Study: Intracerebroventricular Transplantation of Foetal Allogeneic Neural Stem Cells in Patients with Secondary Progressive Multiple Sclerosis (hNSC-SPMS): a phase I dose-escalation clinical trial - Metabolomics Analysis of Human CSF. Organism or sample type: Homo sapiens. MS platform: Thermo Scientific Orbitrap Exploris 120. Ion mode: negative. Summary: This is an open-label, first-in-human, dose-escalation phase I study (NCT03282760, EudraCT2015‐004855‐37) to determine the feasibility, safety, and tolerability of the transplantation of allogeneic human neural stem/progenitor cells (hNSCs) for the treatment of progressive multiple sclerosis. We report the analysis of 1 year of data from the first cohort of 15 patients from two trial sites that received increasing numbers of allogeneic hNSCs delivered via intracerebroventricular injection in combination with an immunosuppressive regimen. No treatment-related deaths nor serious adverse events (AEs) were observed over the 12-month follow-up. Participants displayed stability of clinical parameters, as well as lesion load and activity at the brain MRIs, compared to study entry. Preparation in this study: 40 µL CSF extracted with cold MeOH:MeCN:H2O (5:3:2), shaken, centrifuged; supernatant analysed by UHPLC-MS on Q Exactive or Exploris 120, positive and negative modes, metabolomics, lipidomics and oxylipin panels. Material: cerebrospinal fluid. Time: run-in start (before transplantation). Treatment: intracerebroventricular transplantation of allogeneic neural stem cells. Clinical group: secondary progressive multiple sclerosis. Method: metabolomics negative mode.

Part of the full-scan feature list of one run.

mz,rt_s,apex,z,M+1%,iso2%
628.7706,50,1.2e5,-,-,-
750.7661,50,1.1e5,-,-,-
550.8585,50,1.0e5,-,-,-
840.6993,50,1.0e5,-,-,-
450.8967,50,1.0e5,-,-,-
882.7675,50,9.8e4,-,-,-
758.7535,50,9.3e4,-,-,-
362.8911,50,9.2e4,-,-,-
456.8342,50,8.1e4,-,-,-
710.7741,50,7.7e4,-,-,-
367.8818,50,7.3e4,-,-,-
104.9539,50,7.2e4,-,-,-
562.7987,50,6.6e4,-,-,-
220.9446,50,4.5e5,-,-,-
188.9393,50,3.6e5,-,-,-
286.9164,50,3.5e5,-,-,-
400.8678,50,3.3e5,-,-,-
294.9036,50,2.7e5,-,-,-
326.9089,50,2.4e5,-,-,-
440.8604,50,1.9e5,-,-,-
256.9268,50,1.7e5,-,-,-
498.8450,50,1.2e5,-,-,-
350.8700,50,9.5e4,-,-,-
264.9263,50,8.4e4,-,-,-
516.8684,50,7.7e4,-,-,-
484.8865,50,6.9e4,-,-,-
346.9291,50,6.7e4,-,-,-
228.9318,50,8.8e5,-,-,-
334.8962,50,4.0e5,-,-,-
190.9550,50,3.9e5,-,-,-
368.8935,50,1.5e5,-,-,-
344.9323,50,1.5e5,-,-,-
312.9143,50,9.8e4,-,-,-
156.9650,50,9.1e4,-,-,-
416.8419,50,8.7e4,-,-,-
306.9369,50,7.3e4,-,-,-
426.9353,50,7.1e4,-,-,-
166.9574,50,6.9e4,-,-,-
262.9293,51,2.6e5,-,-,-
180.9262,51,2.5e5,-,-,-
244.9058,51,1.9e5,-,-,-
304.9400,51,1.9e5,-,-,-
206.9499,51,1.6e5,-,-,-
410.9040,51,1.3e5,-,-,-
230.9475,51,6.7e4,-,-,-
162.9601,51,1.2e6,-,-,-
328.9012,51,1.6e5,-,-,-
184.9680,51,8.5e4,-,-,-
220.9187,51,6.9e4,-,-,-
122.9676,51,2.4e5,-,-,-
140.9782,51,1.4e5,-,-,-
224.9338,51,1.4e5,-,-,-
286.8905,51,1.3e5,-,-,-
87.0088,51,1.3e5,-,-,-
246.8979,51,1.0e5,-,-,-
222.9368,51,3.7e5,-,-,-
74.9619,51,1.6e5,-,-,-
96.9697,51,1.5e5,-,-,-
182.9232,51,8.0e4,-,-,-
178.9340,52,1.4e5,-,-,-
80.0016,52,7.6e4,-,-,-
148.0438,52,1.0e5,-,-,-
151.0262,53,3.8e5,-,-,-
262.0697,53,2.9e5,-,-,-
202.0486,53,1.6e5,-,-,-
284.0517,53,1.0e5,-,-,-
248.0540,53,7.5e4,-,-,-
131.0714,53,1.6e5,-,-,-
173.9867,53,1.0e5,-,-,-
135.0313,53,9.3e4,-,-,-
243.0623,54,6.7e5,1,9,-
279.0390,54,2.2e5,-,-,-
281.0361,54,7.7e4,-,-,-
212.0904,54,6.6e5,1,8,-
170.0799,54,3.5e5,1,8,-
252.0830,54,1.5e5,-,-,-
198.0748,54,1.4e5,-,-,-
188.0460,54,1.2e5,-,-,-
283.1639,54,6.5e4,-,-,-
241.0121,54,6.8e4,-,-,-
134.8947,54,5.6e5,-,-,-
87.0452,54,8.4e4,-,-,-
93.0207,55,1.1e5,-,-,-
194.9059,57,5.3e5,-,-,-
136.8917,57,1.8e5,-,-,-
135.8948,57,6.6e4,-,-,-
117.9287,58,1.4e5,-,-,-
195.9059,59,7.4e4,-,-,-
97.0408,59,8.1e4,-,-,-
193.9631,60,1.1e5,-,-,-
86.0248,62,9.1e4,-,-,-
113.0244,62,6.6e4,-,-,-
93.0207,63,1.1e5,-,-,-
126.9647,63,4.8e5,-,-,-
129.0558,64,6.0e5,1,7,-
92.9281,64,1.2e5,-,-,-
161.0456,64,2.0e5,-,-,-
230.0129,65,2.6e5,1,9,6
312.8229,66,6.9e4,-,-,-
93.0207,66,1.0e5,-,-,-
83.0251,67,4.7e5,1,4,-
86.0248,67,1.0e5,-,-,-
101.0608,67,1.0e5,-,-,-
174.9925,67,1.9e5,-,-,-
68.0142,67,1.5e5,-,-,-
94.9251,67,7.6e4,-,-,-
109.0408,68,7.4e4,-,-,-
87.0088,68,1.1e5,-,-,-
96.9601,69,2.1e5,-,-,-
93.0207,70,1.1e5,-,-,-
165.0751,71,1.8e5,-,-,-
194.9059,71,1.6e5,-,-,-
147.0452,71,8.2e4,1,13,-
246.0748,72,9.1e4,1,15,-
115.0513,72,1.2e5,-,-,-
93.0207,72,1.1e5,-,-,-
126.9647,74,4.6e5,-,-,-
93.0207,74,1.2e5,-,-,-
174.9547,74,8.4e4,-,-,-
75.0088,75,1.9e5,-,-,-
117.9287,75,1.8e5,-,-,-
155.0018,76,1.3e5,-,-,-
172.9942,76,1.3e5,-,-,-
116.9725,76,1.4e5,-,-,-
97.0408,77,9.3e4,-,-,-
113.0357,77,6.9e4,-,-,-
155.0018,78,1.2e5,-,-,-
93.0207,79,1.2e5,-,-,-
117.9287,79,1.9e5,-,-,-
116.9725,80,1.3e5,-,-,-
301.0267,81,1.1e5,-,-,-
96.9601,82,1.9e5,-,-,-
93.0207,82,1.2e5,-,-,-
159.0150,82,3.6e5,-,-,-
161.0456,82,2.0e5,-,-,-
176.9811,83,7.9e4,-,-,-
236.9923,83,2.3e5,-,-,-
222.9767,83,7.3e4,-,-,-
98.0248,83,2.2e5,-,-,-
120.0316,83,2.2e5,1,6,-
116.9725,83,1.4e5,-,-,-
72.0091,83,6.7e4,-,-,-
172.9942,84,1.9e5,-,-,-
170.8333,84,8.3e4,-,-,-
202.0289,84,3.1e5,-,-,-
74.0248,84,2.2e5,-,-,-
75.0088,84,1.8e5,-,-,-
68.0142,84,1.5e5,-,-,-
86.0248,84,1.1e5,-,-,-
99.0200,88,6.6e4,-,-,-
75.0088,88,1.5e5,-,-,-
87.0088,88,1.1e5,-,-,-
116.9725,89,1.5e5,-,-,-
263.1038,89,1.0e5,-,-,-
134.8947,89,9.8e4,-,-,-
120.0316,90,2.2e5,-,-,-
94.9806,91,1.3e5,-,-,-
161.0456,92,1.8e5,-,-,-
86.0248,92,1.0e5,-,-,-
96.9601,93,1.5e5,-,-,-
115.0401,94,1.1e5,-,-,-
271.9405,94,7.1e4,-,-,-
120.0316,94,1.9e5,-,-,-
172.9915,95,1.4e5,-,-,-
120.0316,97,2.2e5,-,-,-
93.0207,97,1.1e5,-,-,-
170.8333,97,1.1e5,-,-,-
168.8363,97,7.0e4,-,-,-
120.0316,98,2.1e5,-,-,-
75.0088,100,1.8e5,-,-,-
115.0401,101,1.1e5,-,-,-
74.0248,102,2.1e5,-,-,-
86.0248,103,1.0e5,-,-,-
254.9973,103,6.7e4,-,-,-
335.9748,104,7.2e4,-,-,-
269.0130,104,2.3e5,-,-,-
189.0074,104,2.3e5,-,-,-
317.9768,104,1.5e5,-,-,-
284.9907,104,8.5e4,-,-,-
97.0408,104,8.7e4,-,-,-
283.0287,105,4.3e5,1,11,16
299.0063,105,1.5e5,1,10,-
316.9790,105,1.0e5,-,-,-
199.0071,105,8.4e4,-,-,-
343.0372,105,7.3e4,-,-,-
134.0473,105,2.4e5,-,-,-
109.0408,105,8.0e4,-,-,-
247.1187,105,1.3e5,-,-,-
241.0830,105,1.2e5,-,-,-
359.0147,105,1.0e5,1,18,-
164.0717,105,7.1e4,-,-,-
172.9942,106,2.2e5,1,16,-
211.0836,106,1.7e5,-,-,-
221.9580,106,2.7e5,1,7,-
165.0194,106,7.5e4,-,-,-
212.0023,106,4.3e5,-,-,-
271.0701,106,2.0e5,-,-,-
151.0432,106,2.0e5,-,-,-
345.0942,106,1.6e5,-,-,-
174.9547,106,1.4e5,-,-,-
375.1661,106,8.8e4,-,-,-
204.0797,106,7.2e4,-,-,-
236.9713,107,7.6e5,1,6,13
85.0295,107,1.9e5,-,-,-
178.0510,107,9.2e4,-,-,-
199.0976,107,8.0e4,-,-,-
261.1343,107,2.3e5,-,-,-
101.0608,107,1.1e5,-,-,-
157.0871,107,4.7e5,1,8,-
224.0618,107,3.5e5,-,-,-
541.2656,107,3.4e5,-,-,-
177.9682,107,3.2e5,-,-,-
126.9051,107,1.5e5,-,-,-
180.0545,107,1.0e5,-,-,-
165.8374,107,9.1e4,-,-,-
151.0402,107,8.2e4,-,-,-
163.8403,107,7.9e4,-,-,-
539.2501,107,1.6e5,-,-,-
106.0411,107,1.4e5,-,-,-
207.0121,107,1.3e5,-,-,-
188.9718,107,1.1e5,-,-,-
360.2392,107,9.4e4,-,-,-
171.0484,107,8.5e4,-,-,-
239.0597,108,1.5e6,-,-,-
183.0048,108,8.3e5,-,-,-
227.0413,108,4.0e5,-,-,-
178.0669,108,3.4e5,-,-,-
149.0096,108,3.1e5,-,-,-
311.6659,108,2.5e5,-,-,-
168.0198,108,2.4e5,-,-,-
188.0066,108,2.2e5,-,-,-
213.0256,108,1.7e5,-,-,-
169.0170,108,1.7e5,-,-,-
235.9789,108,1.0e5,-,-,-
231.1238,108,7.3e4,-,-,-
168.9894,108,7.8e5,-,-,-
159.1027,108,5.0e5,-,-,-
221.1214,108,4.9e5,-,-,-
183.1027,108,3.8e5,1,11,-
212.9792,108,3.7e5,-,-,-
185.0747,108,3.2e5,-,-,-
215.1289,108,2.5e5,-,-,-
107.0377,108,2.2e5,-,-,-
263.6282,108,1.8e5,-,-,-
169.0871,108,1.6e5,-,-,-
165.0557,108,1.5e5,-,-,-
255.1240,108,1.2e5,-,-,-
287.1501,108,1.1e5,-,-,-
213.1132,108,9.6e4,-,-,-
303.9612,108,7.3e4,-,-,-
221.0819,108,1.3e6,-,-,-
275.1501,108,1.0e5,-,-,-
214.1449,108,5.6e5,-,-,-
192.0826,108,2.7e5,-,-,-
162.0197,108,1.9e5,-,-,-
236.0962,109,6.6e5,-,-,-
205.0721,109,1.6e5,-,-,-
269.1396,109,1.3e5,1,21,-
417.2131,109,1.3e5,-,-,-
257.1394,109,1.1e5,-,-,-
263.0597,109,1.1e5,-,-,-
283.1551,109,7.0e4,-,-,-
148.0404,109,8.7e5,-,-,-
241.0725,109,6.2e5,-,-,-
115.0765,109,3.8e5,-,-,-
239.0923,109,3.7e5,-,-,-
301.1657,109,3.0e5,-,-,-
245.1394,109,2.6e5,-,-,-
225.0076,109,1.4e6,-,-,-
253.1445,109,6.5e5,1,15,-
229.1445,109,5.5e5,-,-,-
173.1183,109,4.4e5,1,9,-
149.0608,109,3.6e5,-,-,-
278.9948,109,3.3e5,-,-,-
226.0072,109,2.2e5,-,-,-
359.1711,109,1.4e5,-,-,-
289.1657,109,1.2e5,-,-,-
299.1862,109,8.3e4,-,-,-
192.0666,109,7.2e4,-,-,-
431.2287,109,6.3e5,-,-,-
497.1674,109,4.4e5,-,-,-
249.0778,109,3.8e5,2,32,-
371.1897,109,3.2e5,-,-,-
241.1445,109,2.6e5,1,13,-
225.1132,109,2.0e5,-,-,-
519.1492,109,1.2e5,-,-,-
197.1183,109,1.0e5,-,-,-
207.0513,109,9.5e4,-,-,-
259.1551,109,8.0e4,-,-,-
127.0765,109,6.7e4,-,-,-
228.1605,110,1.2e6,1,12,-
255.0878,110,6.2e5,-,-,-
180.0561,110,3.5e5,-,-,-
162.0456,110,3.5e5,-,-,-
163.0252,110,2.3e5,-,-,-
303.1450,110,1.3e5,-,-,-
215.0331,110,1.0e5,-,-,-
315.1813,110,1.4e6,1,17,-
185.0819,110,1.4e5,-,-,-
157.0690,110,1.3e5,-,-,-
219.0878,110,1.2e5,-,-,-
207.1026,110,1.1e5,-,-,-
87.0452,110,9.9e4,-,-,-
235.1008,110,9.9e4,-,-,-
136.8630,110,7.9e4,-,-,-
259.1187,110,6.9e4,-,-,-
277.0752,110,6.9e4,-,-,-
213.0256,110,1.4e6,-,-,-
167.0201,110,1.2e6,-,-,-
285.1344,110,8.2e5,-,-,-
230.1398,110,6.6e5,-,-,-
229.0381,110,3.1e5,-,-,-
262.1660,110,3.1e5,-,-,-
369.1740,110,2.6e5,-,-,-
507.1216,110,1.8e5,-,-,-
93.0013,110,1.2e5,-,-,-
209.0819,110,1.2e5,-,-,-
321.0683,110,1.1e5,-,-,-
94.9806,110,1.0e5,-,-,-
287.1137,110,8.1e4,-,-,-
243.1602,111,1.3e6,-,-,-
301.0412,111,2.2e5,-,-,-
237.0441,111,1.9e5,-,-,-
253.1078,111,1.8e5,-,-,-
211.0612,111,1.3e5,-,-,-
177.0952,111,8.6e4,-,-,-
223.1007,111,8.4e4,-,-,-
257.1031,111,6.9e4,-,-,-
225.0076,111,3.1e5,-,-,-
249.1529,111,2.1e5,-,-,-
225.1245,111,2.0e5,-,-,-
91.0220,111,1.7e5,-,-,-
175.0796,111,1.6e5,-,-,-
355.0185,111,1.1e5,-,-,-
377.0761,111,8.8e4,-,-,-
96.9601,111,1.2e5,-,-,-
211.1339,111,1.1e5,-,-,-
122.0247,111,9.1e4,-,-,-
343.1248,111,7.8e4,-,-,-
271.1187,111,6.7e4,-,-,-
135.0425,111,6.6e4,-,-,-
185.1183,111,1.0e6,1,12,-
201.1132,111,2.1e5,-,-,-
87.0088,111,1.7e5,-,-,-
136.8630,111,1.2e5,-,-,-
303.1814,111,7.7e4,-,-,-
367.0318,111,7.5e4,-,-,-
221.0671,112,8.5e5,-,-,-
175.0616,112,5.8e5,-,-,-
286.0826,112,4.8e5,-,-,-
300.0435,112,3.3e5,-,-,-
353.0316,112,2.0e5,1,14,53
297.1343,112,1.6e5,-,-,-
357.1555,112,1.2e5,-,-,-
356.0163,112,1.1e5,-,-,-
267.1602,112,1.0e5,-,-,-
381.0474,112,9.2e4,-,-,-
222.0666,112,8.4e4,-,-,-
329.1094,112,8.2e4,-,-,-
153.0557,112,1.7e5,-,-,-
444.1415,112,1.4e5,-,-,-
245.0931,112,1.1e5,-,-,-
257.1758,112,8.9e4,-,-,-
343.1398,112,8.8e4,-,-,-
291.1449,112,8.1e4,-,-,-
300.0983,112,7.2e5,-,-,-
149.0096,112,3.5e5,-,-,-
201.1496,112,3.3e5,-,-,-
267.0725,112,2.0e5,-,-,-
377.0217,112,1.6e5,1,27,-
115.0401,112,1.4e5,-,-,-
73.0295,112,9.9e4,-,-,-
279.0481,112,9.1e4,-,-,-
357.0139,112,7.6e4,-,-,-
324.1793,112,1.6e5,-,-,-
281.0882,112,1.5e5,-,-,-
249.1165,112,6.7e4,-,-,-
301.0957,113,6.5e5,1,10,-
121.0295,113,6.3e5,-,-,-
126.9647,113,6.0e5,-,-,-
276.0538,113,3.7e5,-,-,-
302.0733,113,3.3e5,-,-,-
276.0578,113,2.8e5,-,-,-
482.2612,113,2.1e5,-,-,-
345.0498,113,1.7e5,-,-,-
278.0507,113,1.5e5,-,-,-
141.0921,113,1.3e5,-,-,-
255.1602,113,1.3e5,-,-,-
327.1635,113,1.1e5,-,-,-
237.1168,113,1.0e5,-,-,-
264.1581,113,9.1e4,-,-,-
339.1635,113,6.9e4,-,-,-
307.1039,113,1.2e6,1,13,-
129.0921,113,7.8e5,1,7,-
225.0076,113,6.6e5,-,-,-
297.0751,113,5.6e5,-,-,-
339.0028,113,3.1e5,-,-,-
262.0979,113,2.7e5,-,-,-
310.1637,113,1.5e5,-,-,-
185.1003,113,1.1e5,-,-,-
